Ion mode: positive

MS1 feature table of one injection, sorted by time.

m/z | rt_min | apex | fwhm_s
405.261 | 10.58 | 3.8e4 | 3
625.393 | 10.58 | 3.7e4 | 3
147.103 | 10.58 | 3.6e4 | 1
158.963 | 10.58 | 2.1e4 | 3
106.059 | 10.58 | 2.1e4 | 1
669.416 | 10.58 | 1.9e4 | 2
361.235 | 10.58 | 1.5e4 | 2
121.966 | 10.58 | 1.2e4 | 2
359.240 | 10.58 | 1.1e4 | 2
166.107 | 10.58 | 8.6e3 | 6
229.141 | 10.58 | 8.1e3 | 3
149.931 | 10.58 | 5.1e3 | 2
165.112 | 10.59 | 1.7e4 | 2
576.410 | 10.59 | 9.2e3 | 3
236.073 | 10.59 | 9.2e3 | 4
713.442 | 10.59 | 9.1e3 | 2
148.087 | 10.59 | 7.9e3 | 3
189.114 | 10.59 | 5.2e3 | 6
793.543 | 10.59 | 8.9e4 | 1
900.570 | 10.59 | 8.6e4 | 1
247.167 | 10.59 | 7.5e4 | 2
828.550 | 10.59 | 6.9e4 | 2
878.580 | 10.59 | 5.4e4 | 1
874.553 | 10.59 | 3.0e4 | 1
872.534 | 10.59 | 2.9e4 | 1
261.130 | 10.59 | 2.7e4 | 2
854.565 | 10.59 | 2.7e4 | 1
305.158 | 10.59 | 2.3e4 | 2
524.275 | 10.59 | 1.9e4 | 1
880.579 | 10.59 | 4.9e3 | 1
754.537 | 10.60 | 5.7e4 | 2
782.851 | 10.60 | 4.8e4 | 1
349.184 | 10.60 | 3.4e4 | 2
666.483 | 10.60 | 2.8e4 | 2
816.589 | 10.60 | 2.5e4 | 2
822.527 | 10.60 | 2.2e4 | 3
709.582 | 10.60 | 1.6e4 | 2
723.497 | 10.60 | 1.4e4 | 2
860.613 | 10.60 | 1.2e4 | 2
858.592 | 10.60 | 1.1e4 | 2
